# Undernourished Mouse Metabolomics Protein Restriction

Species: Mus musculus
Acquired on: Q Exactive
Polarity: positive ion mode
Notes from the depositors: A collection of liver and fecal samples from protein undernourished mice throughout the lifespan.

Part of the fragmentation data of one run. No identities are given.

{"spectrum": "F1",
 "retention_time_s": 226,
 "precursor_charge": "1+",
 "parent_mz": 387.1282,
 "mz": [70.0662, 72.0818, 84.0822, 86.0975, 114.8875, 120.0823, 124.0775, 126.0932, 136.0778, 138.0930, 152.0726, 164.0730, 182.0839, 184.1000, 294.1029, 307.1694],
 "intensity": [3, 6, 2, 6, 2, 6, 12, 11, 57, 19, 5, 100, 64, 4, 2, 6]}

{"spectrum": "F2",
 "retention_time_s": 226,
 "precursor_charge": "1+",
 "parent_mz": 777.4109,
 "mz": [60.0455, 69.0708, 74.0611, 84.0456, 86.0976, 87.0565, 101.0722, 102.0565, 105.0674, 120.0672, 128.1088, 130.0518, 173.1311, 181.0631, 199.0742, 201.1269, 213.0899, 216.1013, 231.1007, 249.1106, 258.1125, 314.2124, 345.1431, 377.1715, 383.2317, 464.2073, 577.2952, 658.3516],
 "intensity": [21, 7, 6, 20, 100, 5, 12, 6, 19, 11, 7, 4, 43, 6, 4, 24, 6, 14, 4, 4, 5, 6, 6, 5, 4, 9, 4, 8]}

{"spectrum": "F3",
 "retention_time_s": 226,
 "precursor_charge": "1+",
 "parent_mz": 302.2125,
 "mz": [55.0553, 72.0819, 86.0977, 132.1043, 143.1201, 171.1153, 231.1729],
 "intensity": [5, 100, 14, 7, 67, 39, 3]}

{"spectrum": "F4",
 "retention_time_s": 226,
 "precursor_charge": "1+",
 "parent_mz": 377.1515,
 "mz": [57.0346, 61.0295, 64.9709, 69.0346, 71.0502, 72.0818, 73.0293, 75.0455, 81.0346, 84.0818, 86.0976, 99.0454, 104.0543, 127.0040, 132.0446, 172.0893, 173.1303, 198.0691, 200.0857, 200.1425, 216.0797, 228.1385, 243.0912, 244.9936, 377.1507],
 "intensity": [13, 3, 2, 19, 4, 3, 4, 3, 3, 4, 10, 8, 3, 2, 2, 34, 6, 8, 3, 9, 16, 4, 70, 2, 100]}

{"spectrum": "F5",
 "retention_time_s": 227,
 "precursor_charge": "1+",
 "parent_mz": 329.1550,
 "mz": [70.0662, 72.0819, 91.0555, 116.0721, 119.0509, 120.0826, 136.0778, 166.0888, 329.1552],
 "intensity": [6, 2, 21, 3, 14, 8, 100, 4, 7]}

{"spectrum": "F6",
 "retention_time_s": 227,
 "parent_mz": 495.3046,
 "mz": [56.0505, 58.0663, 70.0662, 72.0455, 72.0817, 84.0820, 86.0976, 98.0614, 98.0980, 100.0771, 110.0981, 112.1137, 113.0728, 129.1404, 136.0773, 155.1202, 211.0784, 213.0943, 225.0941, 253.0892, 271.1009, 324.1645, 350.1797, 421.2193, 452.2582, 466.2770, 478.2780, 495.3034],
 "intensity": [5, 5, 4, 2, 6, 30, 4, 1, 7, 21, 3, 28, 6, 3, 2, 17, 4, 7, 24, 10, 6, 2, 3, 6, 5, 8, 4, 100]}

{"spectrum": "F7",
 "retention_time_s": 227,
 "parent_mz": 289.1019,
 "mz": [55.0553, 65.0396, 72.0818, 73.0852, 86.0976, 87.1011, 129.1041, 130.1079, 132.1039, 143.1197, 157.0995, 158.1030, 167.0627, 189.1259, 197.0739, 243.0942, 246.0949, 261.1062, 262.0900, 271.0891, 272.0741, 289.1011],
 "intensity": [2, 1, 37, 4, 11, 1, 34, 6, 7, 1, 12, 2, 2, 1, 1, 2, 1, 2, 1, 2, 2, 100]}

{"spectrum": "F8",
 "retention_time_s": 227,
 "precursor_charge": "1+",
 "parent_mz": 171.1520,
 "mz": [55.0553, 71.9302, 72.0455, 72.0819, 83.0867, 89.0722, 89.9412, 93.0709, 100.1138, 107.9130, 107.9521, 111.0457, 111.0824, 125.9630, 130.9682, 148.9793, 153.0941, 164.0903, 171.1515],
 "intensity": [27, 9, 100, 21, 34, 96, 25, 4, 5, 4, 14, 16, 7, 4, 27, 48, 4, 4, 97]}

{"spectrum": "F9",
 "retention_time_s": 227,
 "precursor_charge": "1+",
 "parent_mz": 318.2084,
 "mz": [55.0553, 60.0455, 72.0818, 86.0976, 87.0565, 114.0929, 132.1037, 143.0347, 159.1151, 173.1310, 187.1105, 219.1370, 318.2086],
 "intensity": [6, 23, 81, 21, 15, 18, 12, 2, 100, 5, 52, 10, 4]}

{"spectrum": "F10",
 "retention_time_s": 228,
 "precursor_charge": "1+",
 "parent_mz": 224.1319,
 "mz": [58.0662, 60.0818, 77.0395, 79.0554, 91.0556, 93.0712, 94.0049, 95.0504, 103.0559, 105.0464, 119.0510, 121.0665, 155.9768, 165.0569, 200.9746, 224.1311],
 "intensity": [20, 7, 2, 24, 19, 71, 2, 6, 3, 4, 9, 24, 3, 37, 3, 100]}

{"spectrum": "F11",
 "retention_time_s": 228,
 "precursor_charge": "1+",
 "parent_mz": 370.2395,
 "mz": [83.0615, 93.0461, 95.0618, 110.0730, 111.0569, 112.0885, 156.0791, 324.2327, 370.2387],
 "intensity": [11, 7, 11, 100, 2, 3, 16, 17, 84]}

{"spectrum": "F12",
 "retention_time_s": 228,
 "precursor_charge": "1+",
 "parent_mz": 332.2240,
 "mz": [55.0553, 56.0505, 58.0663, 69.0709, 70.0664, 72.0818, 74.0611, 84.0457, 86.0976, 93.0716, 97.1032, 100.0401, 101.0724, 110.0983, 112.1136, 121.1031, 128.1089, 129.1042, 132.1040, 139.1139, 165.0462, 173.1310, 188.9567, 201.1264, 203.1308, 231.1721, 259.1942],
 "intensity": [4, 8, 3, 6, 4, 44, 24, 6, 20, 2, 2, 2, 19, 4, 2, 7, 18, 5, 3, 6, 2, 100, 2, 48, 8, 3, 13]}

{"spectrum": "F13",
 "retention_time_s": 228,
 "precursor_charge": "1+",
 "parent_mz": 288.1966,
 "mz": [55.0553, 72.0818, 86.0976, 129.1042, 132.1039, 157.0995, 189.1257],
 "intensity": [5, 100, 26, 99, 18, 42, 4]}

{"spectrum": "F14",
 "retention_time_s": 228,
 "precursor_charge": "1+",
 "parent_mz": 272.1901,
 "mz": [51.8975, 58.0662, 61.0116, 62.0518, 67.9884, 81.0713, 84.0821, 87.0275, 115.0410, 123.1183, 133.0336, 191.9210, 206.8420, 259.1601, 272.1893],
 "intensity": [3, 100, 5, 3, 3, 17, 9, 6, 8, 17, 20, 4, 4, 4, 74]}

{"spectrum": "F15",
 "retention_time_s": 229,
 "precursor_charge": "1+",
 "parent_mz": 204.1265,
 "mz": [81.0711, 99.0818, 109.0665, 111.0458, 123.0822, 127.0772, 131.8702, 141.0928, 151.0773, 169.0884, 187.0990],
 "intensity": [26, 5, 100, 7, 28, 7, 2, 11, 2, 65, 7]}

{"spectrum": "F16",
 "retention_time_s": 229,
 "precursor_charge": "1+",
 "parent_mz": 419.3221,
 "mz": [57.0710, 71.0866, 72.0819, 85.1024, 86.0976, 127.1501, 149.0256, 171.1136],
 "intensity": [48, 89, 30, 43, 4, 11, 100, 4]}

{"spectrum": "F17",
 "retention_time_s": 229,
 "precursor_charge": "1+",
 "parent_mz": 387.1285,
 "mz": [51.9685, 55.0553, 72.0818, 79.0198, 86.0976, 93.0714, 113.9504, 120.0825, 124.0776, 126.0930, 131.0125, 133.0708, 136.0777, 138.0937, 152.0725, 164.0730, 182.0841, 288.0036, 289.1578, 307.1702, 308.8960],
 "intensity": [2, 3, 8, 2, 6, 3, 3, 9, 11, 7, 2, 3, 55, 14, 3, 100, 67, 3, 6, 5, 3]}

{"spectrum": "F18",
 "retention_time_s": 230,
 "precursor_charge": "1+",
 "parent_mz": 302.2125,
 "mz": [55.0553, 72.0818, 86.0977, 132.1040, 143.1200, 171.1152, 203.1420],
 "intensity": [6, 100, 15, 12, 45, 41, 8]}

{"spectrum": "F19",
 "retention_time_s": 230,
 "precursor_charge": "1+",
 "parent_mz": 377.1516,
 "mz": [53.0397, 56.0506, 57.0345, 61.0118, 61.0295, 69.0346, 71.0502, 72.0817, 73.0295, 74.0611, 81.0346, 86.0977, 99.0454, 104.0542, 153.0679, 159.0609, 170.0948, 172.0893, 198.0690, 200.0846, 201.1267, 216.0791, 218.0986, 243.0911, 243.8519, 246.0940, 247.0758, 377.1505],
 "intensity": [3, 5, 10, 3, 4, 11, 4, 8, 3, 3, 6, 4, 4, 3, 4, 4, 8, 23, 4, 4, 4, 13, 7, 58, 3, 4, 3, 100]}

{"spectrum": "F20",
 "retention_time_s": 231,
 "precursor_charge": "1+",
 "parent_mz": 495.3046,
 "mz": [56.0505, 58.0662, 70.0663, 72.0456, 72.0819, 84.0820, 98.0979, 100.0772, 110.0980, 112.1137, 113.0726, 129.1404, 131.0511, 155.1202, 211.0789, 212.1785, 213.0940, 225.0943, 251.0734, 253.0894, 271.1002, 324.1644, 350.1798, 421.2173, 452.2613, 466.2775, 478.2771, 495.3036],
 "intensity": [4, 6, 3, 2, 4, 30, 7, 25, 4, 29, 7, 5, 3, 18, 5, 2, 7, 27, 2, 8, 6, 2, 2, 6, 4, 8, 5, 100]}

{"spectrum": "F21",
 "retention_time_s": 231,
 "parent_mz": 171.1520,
 "mz": [52.9033, 55.0554, 65.0082, 71.9305, 72.0455, 72.0819, 79.0553, 81.0709, 83.0867, 89.0722, 89.9411, 97.0663, 107.0869, 107.9518, 111.0458, 111.0819, 130.9684, 148.9792, 153.0925, 167.0937, 171.1517],
 "intensity": [3, 24, 3, 5, 100, 10, 4, 5, 31, 83, 18, 3, 6, 7, 8, 6, 24, 40, 4, 4, 99]}

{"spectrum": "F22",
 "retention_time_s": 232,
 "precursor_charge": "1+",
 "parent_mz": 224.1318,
 "mz": [53.0396, 58.0662, 60.0818, 77.0395, 79.0554, 91.0555, 93.0713, 95.0507, 105.0461, 113.9659, 119.0509, 121.0665, 141.9608, 155.9773, 164.0731, 165.0571, 177.9592, 224.1312],
 "intensity": [2, 13, 8, 2, 23, 17, 65, 3, 2, 2, 10, 24, 2, 3, 3, 39, 2, 100]}

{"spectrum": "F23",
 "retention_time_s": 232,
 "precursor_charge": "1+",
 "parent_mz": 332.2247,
 "mz": [55.0553, 56.0506, 69.0709, 70.0662, 72.0818, 74.0611, 81.0711, 84.0820, 86.0977, 93.0714, 97.1028, 120.0827, 121.1031, 128.1090, 132.1038, 138.0936, 139.1140, 150.0610, 155.1191, 173.1313, 183.1156, 187.1467, 201.1264, 203.1307, 233.1528, 259.1942, 314.2137, 332.2201],
 "intensity": [9, 6, 5, 5, 100, 47, 7, 7, 20, 4, 4, 7, 5, 23, 10, 4, 6, 4, 4, 35, 4, 6, 56, 12, 28, 13, 4, 4]}

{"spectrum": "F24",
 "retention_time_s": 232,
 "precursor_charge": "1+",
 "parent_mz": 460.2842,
 "mz": [60.0454, 72.0819, 84.0456, 86.0976, 87.0565, 101.0720, 125.0877, 128.1091, 130.0518, 147.0785, 173.1310, 201.1265, 243.1393, 256.0620, 260.1642, 279.8372, 302.3125, 314.2116, 460.2824],
 "intensity": [9, 6, 17, 100, 11, 3, 2, 7, 38, 58, 53, 30, 3, 3, 39, 2, 3, 8, 8]}

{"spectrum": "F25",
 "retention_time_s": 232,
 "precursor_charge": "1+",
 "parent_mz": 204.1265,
 "mz": [75.0658, 75.0921, 79.0555, 81.0712, 95.0868, 99.0819, 109.0664, 111.0458, 123.0823, 127.0771, 139.9834, 141.0931, 151.0781, 169.0885, 187.0993],
 "intensity": [3, 3, 5, 29, 3, 5, 100, 9, 28, 6, 3, 15, 5, 75, 8]}

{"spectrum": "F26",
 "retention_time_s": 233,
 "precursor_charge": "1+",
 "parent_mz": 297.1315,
 "mz": [56.0506, 61.0118, 67.0553, 74.0611, 91.0555, 104.0544, 120.0826, 131.9873, 166.0887, 232.1006, 249.1265, 278.2199, 297.1313],
 "intensity": [58, 33, 3, 3, 4, 100, 21, 2, 17, 2, 5, 2, 7]}

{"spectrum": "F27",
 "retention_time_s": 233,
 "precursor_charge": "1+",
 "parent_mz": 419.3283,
 "mz": [57.0718, 71.0877, 72.0828, 84.0830, 85.1036, 86.0988, 96.8858, 127.1518, 149.0278, 159.1175, 173.1344, 176.0323, 388.7064],
 "intensity": [47, 100, 5, 6, 44, 12, 3, 6, 75, 4, 5, 4, 4]}

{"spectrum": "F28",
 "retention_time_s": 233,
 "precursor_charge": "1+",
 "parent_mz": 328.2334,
 "mz": [55.0560, 69.0714, 70.0672, 72.0829, 86.0988, 98.0630, 116.0740, 123.8438, 168.0705, 169.1384, 183.1540, 197.1343, 211.1498, 215.1454, 218.2296, 229.1612, 294.0811, 311.1323, 328.2322],
 "intensity": [3, 2, 100, 17, 8, 3, 21, 2, 3, 13, 3, 9, 4, 19, 3, 17, 2, 3, 16]}

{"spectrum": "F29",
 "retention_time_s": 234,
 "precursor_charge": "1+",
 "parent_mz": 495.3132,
 "mz": [56.0512, 58.0671, 70.0671, 72.0828, 84.0831, 86.0987, 98.0629, 98.0991, 99.0945, 100.0785, 110.0996, 112.1152, 113.0741, 129.1055, 129.1421, 155.1223, 211.0808, 213.0969, 225.0972, 251.0770, 253.0930, 271.1042, 350.1857, 421.2250, 452.2679, 466.2810, 478.2840, 495.3101],
 "intensity": [4, 5, 3, 5, 23, 3, 1, 7, 1, 19, 3, 24, 6, 2, 4, 15, 3, 7, 20, 2, 6, 6, 2, 6, 3, 6, 5, 100]}

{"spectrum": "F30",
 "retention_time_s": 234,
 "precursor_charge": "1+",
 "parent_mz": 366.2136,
 "mz": [55.0559, 56.0512, 58.0670, 72.0828, 74.0620, 82.0218, 84.0464, 86.0989, 101.0737, 110.0992, 120.0842, 128.1106, 129.1057, 136.0794, 154.0538, 155.1225, 166.0906, 173.1333, 201.1292, 207.1182, 235.1159, 267.1409, 301.9454],
 "intensity": [11, 13, 8, 99, 48, 4, 6, 4, 19, 9, 26, 20, 4, 30, 4, 7, 19, 100, 64, 14, 10, 14, 4]}

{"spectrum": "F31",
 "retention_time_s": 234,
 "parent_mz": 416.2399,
 "mz": [66.9175, 70.0671, 72.0827, 81.0722, 83.0626, 84.0832, 86.0988, 93.9381, 99.0469, 102.0942, 110.0746, 111.0469, 115.0421, 120.0847, 123.1205, 136.0799, 145.0537, 154.1357, 159.0697, 202.1128, 216.1291, 257.1470, 416.2387],
 "intensity": [5, 11, 19, 31, 6, 26, 8, 5, 35, 15, 37, 7, 21, 6, 36, 6, 19, 5, 33, 23, 69, 5, 100]}

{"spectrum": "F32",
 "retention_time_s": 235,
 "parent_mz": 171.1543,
 "mz": [55.0560, 71.9315, 72.0464, 79.0561, 83.0877, 89.0734, 89.9425, 93.0724, 107.0884, 107.9534, 111.0471, 111.0839, 125.0997, 125.9644, 130.9704, 148.9812, 153.0596, 171.1540],
 "intensity": [26, 8, 100, 4, 26, 99, 21, 7, 6, 12, 8, 8, 7, 8, 22, 45, 5, 92]}

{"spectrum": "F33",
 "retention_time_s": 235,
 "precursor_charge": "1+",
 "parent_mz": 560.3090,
 "mz": [69.0719, 72.0828, 84.0467, 86.0988, 102.0578, 124.0429, 141.0697, 144.0695, 159.0809, 162.0807, 185.1697, 187.0767, 213.1655, 261.1516, 272.1671, 300.1636, 371.2390, 374.2405, 399.2346],
 "intensity": [5, 24, 11, 100, 12, 3, 11, 9, 11, 16, 4, 17, 3, 20, 3, 34, 7, 2, 12]}

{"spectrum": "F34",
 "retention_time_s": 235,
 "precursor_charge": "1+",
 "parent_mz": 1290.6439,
 "mz": [60.0463, 69.0719, 70.0672, 72.0829, 84.0468, 86.0988, 102.0578, 111.0586, 126.0585, 129.0696, 147.0802, 154.0543, 157.0652, 171.0811, 173.1334, 175.0770, 181.0657, 183.1170, 189.0924, 199.0771, 201.1289, 213.0939, 215.1453, 217.0884, 226.0893, 230.1200, 241.0892, 346.1353],
 "intensity": [26, 7, 24, 6, 23, 100, 24, 6, 11, 7, 5, 5, 16, 13, 15, 4, 9, 5, 10, 15, 5, 4, 4, 12, 5, 7, 7, 4]}

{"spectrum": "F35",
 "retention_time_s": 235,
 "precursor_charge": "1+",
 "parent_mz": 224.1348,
 "mz": [53.0402, 58.0670, 60.0828, 67.9358, 76.9436, 77.0406, 79.0564, 91.0567, 93.0725, 95.0516, 103.0570, 105.0476, 113.9666, 119.0527, 121.0682, 121.9313, 141.9632, 165.0593, 193.1971, 200.9787, 224.1343],
 "intensity": [2, 14, 9, 1, 1, 2, 23, 16, 63, 5, 2, 3, 3, 8, 23, 1, 2, 35, 2, 2, 100]}

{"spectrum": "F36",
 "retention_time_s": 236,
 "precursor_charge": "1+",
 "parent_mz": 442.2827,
 "mz": [58.0669, 70.0671, 72.0828, 84.0831, 86.0986, 100.0785, 102.0941, 107.0521, 112.1152, 121.0677, 149.0639, 205.1391, 206.1234, 220.1396, 276.2147, 277.1981, 294.2267, 425.2557, 442.2821],
 "intensity": [4, 4, 75, 6, 4, 6, 5, 77, 5, 3, 13, 19, 100, 6, 6, 8, 4, 5, 99]}

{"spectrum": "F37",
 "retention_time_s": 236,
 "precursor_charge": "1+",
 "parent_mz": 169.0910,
 "mz": [67.0563, 69.0355, 79.0564, 81.0721, 83.0513, 85.0671, 95.0881, 99.0833, 109.0679, 111.0472, 123.0840, 127.0790, 141.0580, 141.0947, 151.0791, 169.0906],
 "intensity": [3, 19, 14, 47, 4, 9, 7, 13, 100, 72, 60, 30, 3, 6, 8, 35]}

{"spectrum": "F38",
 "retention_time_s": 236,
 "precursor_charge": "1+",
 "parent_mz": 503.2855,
 "mz": [59.0885, 69.0717, 70.0672, 72.0828, 74.0621, 84.0468, 84.0832, 86.0988, 86.9326, 102.0579, 120.0839, 129.0695, 132.1055, 144.0693, 162.0803, 197.1332, 215.1452, 243.1404, 257.9456, 261.1516, 339.9750, 346.4199, 372.1862],
 "intensity": [2, 3, 4, 22, 3, 28, 6, 100, 3, 20, 6, 6, 16, 3, 10, 8, 24, 45, 3, 17, 3, 3, 6]}

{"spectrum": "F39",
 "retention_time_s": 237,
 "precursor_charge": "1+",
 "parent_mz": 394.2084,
 "mz": [54.9196, 55.0561, 70.0670, 72.0828, 84.0466, 86.0988, 102.0577, 120.0843, 128.1565, 136.0792, 138.0959, 156.1064, 166.0907, 183.1180, 201.1291, 229.1252, 277.1265],
 "intensity": [4, 11, 4, 100, 23, 18, 15, 38, 4, 5, 5, 6, 22, 11, 30, 36, 9]}

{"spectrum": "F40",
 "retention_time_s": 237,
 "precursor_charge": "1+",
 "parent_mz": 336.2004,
 "mz": [55.0560, 61.0127, 72.0828, 81.0721, 101.0625, 109.0680, 120.0841, 123.0838, 130.0685, 143.1220, 159.0959, 166.0908, 170.0643, 171.1175, 237.1296, 319.1190],
 "intensity": [8, 2, 100, 2, 4, 4, 26, 2, 3, 54, 4, 19, 3, 37, 4, 3]}

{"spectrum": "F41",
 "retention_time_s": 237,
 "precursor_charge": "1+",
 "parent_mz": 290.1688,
 "mz": [59.0509, 75.9519, 81.0721, 84.0830, 93.0726, 97.1035, 101.0627, 109.0678, 111.0469, 121.1046, 123.0839, 123.1202, 127.0787, 139.1158, 145.0533, 149.1005, 167.1112, 169.0907, 185.1221, 191.1118, 199.0923, 209.1233, 227.1351, 237.1181, 255.1292, 262.3175, 273.1401, 290.1680],
 "intensity": [4, 4, 18, 6, 5, 5, 33, 30, 22, 24, 21, 15, 34, 22, 4, 5, 22, 100, 20, 5, 5, 5, 24, 5, 9, 4, 21, 23]}

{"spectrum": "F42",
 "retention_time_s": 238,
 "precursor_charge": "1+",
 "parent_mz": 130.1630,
 "mz": [53.9030, 57.0717, 58.0470, 71.9313, 74.0258, 74.0985, 78.0010, 84.0465, 84.0831, 85.0670, 87.0065, 88.1146, 89.9425, 107.9535, 113.9669, 130.1628],
 "intensity": [2, 9, 1, 4, 13, 11, 4, 3, 4, 2, 20, 46, 5, 2, 3, 100]}

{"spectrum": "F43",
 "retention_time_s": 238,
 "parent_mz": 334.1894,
 "mz": [52.9821, 55.0560, 56.0513, 61.0125, 74.0620, 75.0285, 75.1098, 78.0817, 82.0674, 86.0988, 104.0558, 127.0903, 130.0723, 132.1057, 157.1382, 158.0672, 173.1341, 175.0949, 194.0779, 203.0906, 203.1448, 316.1789, 334.1892],
 "intensity": [3, 3, 67, 35, 8, 5, 3, 3, 5, 41, 100, 21, 44, 32, 8, 9, 6, 72, 3, 80, 33, 3, 9]}

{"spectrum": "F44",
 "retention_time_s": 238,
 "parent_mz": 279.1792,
 "mz": [69.0718, 86.0988, 103.0570, 120.0842, 124.0903, 149.0275, 156.0158, 166.0912, 173.0563, 201.0519, 204.0495, 219.0628, 279.1775],
 "intensity": [12, 100, 3, 53, 3, 26, 2, 5, 2, 10, 3, 14, 10]}

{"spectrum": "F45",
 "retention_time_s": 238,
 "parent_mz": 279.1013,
 "mz": [69.0719, 86.0988, 120.0842, 149.0276, 166.0907, 201.0523, 219.0633, 279.1010],
 "intensity": [9, 100, 40, 17, 5, 7, 11, 27]}

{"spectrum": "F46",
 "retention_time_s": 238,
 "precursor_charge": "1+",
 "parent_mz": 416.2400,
 "mz": [57.0717, 58.0669, 67.0565, 70.0672, 72.0827, 81.0722, 84.0831, 86.0991, 87.0466, 95.0880, 99.0467, 101.0262, 102.0940, 115.0422, 123.1202, 136.0795, 141.0298, 145.0536, 159.0697, 160.0793, 162.0812, 202.1130, 213.8841, 216.1291, 223.1148, 232.7340, 304.1761, 416.2394],
 "intensity": [4, 6, 4, 12, 4, 35, 27, 6, 4, 10, 42, 10, 22, 12, 46, 5, 3, 48, 23, 3, 4, 90, 3, 47, 5, 4, 3, 100]}

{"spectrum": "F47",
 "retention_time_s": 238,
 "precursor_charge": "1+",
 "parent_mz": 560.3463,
 "mz": [60.0462, 69.0718, 72.0828, 84.0467, 86.0988, 102.0578, 126.0585, 132.1056, 141.0696, 144.0697, 159.0809, 162.0805, 171.0815, 185.1700, 187.0763, 199.0769, 201.1291, 213.1655, 219.1402, 261.1515, 300.1636, 312.1646, 330.1746, 342.2113, 348.1855, 399.2348, 429.2470, 560.3447],
 "intensity": [3, 4, 29, 7, 100, 8, 4, 14, 3, 3, 4, 5, 3, 20, 5, 3, 3, 17, 4, 6, 10, 3, 8, 8, 7, 3, 4, 3]}

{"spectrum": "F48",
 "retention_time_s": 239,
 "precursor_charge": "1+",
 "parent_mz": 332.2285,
 "mz": [60.0463, 69.0718, 86.0988, 87.0578, 105.0688, 128.1106, 132.1056, 139.1158, 173.1334, 201.1290, 203.1334],
 "intensity": [18, 6, 82, 11, 3, 13, 5, 2, 100, 32, 2]}

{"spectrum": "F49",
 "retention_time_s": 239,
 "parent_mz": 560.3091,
 "mz": [60.0462, 69.0719, 72.0828, 84.0467, 86.0988, 102.0578, 126.0586, 132.1056, 144.0695, 159.0809, 162.0806, 171.0814, 185.1701, 187.0765, 199.0769, 201.1288, 213.1656, 217.0876, 219.1400, 229.1248, 261.1514, 300.1631, 312.1644, 330.1749, 342.2116, 348.1857, 399.2344, 429.2460],
 "intensity": [3, 3, 28, 7, 100, 7, 5, 15, 3, 3, 5, 3, 23, 4, 3, 3, 18, 3, 5, 3, 5, 8, 2, 8, 8, 7, 3, 4]}

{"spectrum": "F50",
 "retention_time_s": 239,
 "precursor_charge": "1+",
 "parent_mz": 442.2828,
 "mz": [58.0670, 70.0671, 72.0828, 81.0724, 84.0830, 86.0988, 100.0785, 102.0941, 107.0522, 112.1155, 113.8776, 125.0245, 138.9331, 145.0529, 149.0637, 160.1485, 179.8461, 201.8656, 205.1390, 206.1234, 216.1289, 220.1394, 229.1618, 276.2152, 277.1998, 294.2256, 425.2542, 442.2820],
 "intensity": [5, 7, 66, 2, 8, 4, 4, 5, 63, 3, 2, 2, 2, 2, 8, 2, 2, 2, 15, 80, 2, 6, 3, 4, 5, 5, 5, 100]}

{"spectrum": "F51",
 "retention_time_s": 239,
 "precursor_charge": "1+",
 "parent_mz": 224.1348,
 "mz": [53.0404, 58.0670, 60.0827, 69.0530, 77.0406, 79.0565, 80.8674, 91.0568, 93.0725, 95.0518, 103.0572, 105.0477, 119.0526, 121.0683, 155.9789, 159.9738, 165.0594, 200.9774, 224.1344],
 "intensity": [2, 16, 10, 2, 2, 23, 2, 18, 76, 6, 3, 3, 9, 22, 2, 2, 40, 3, 100]}
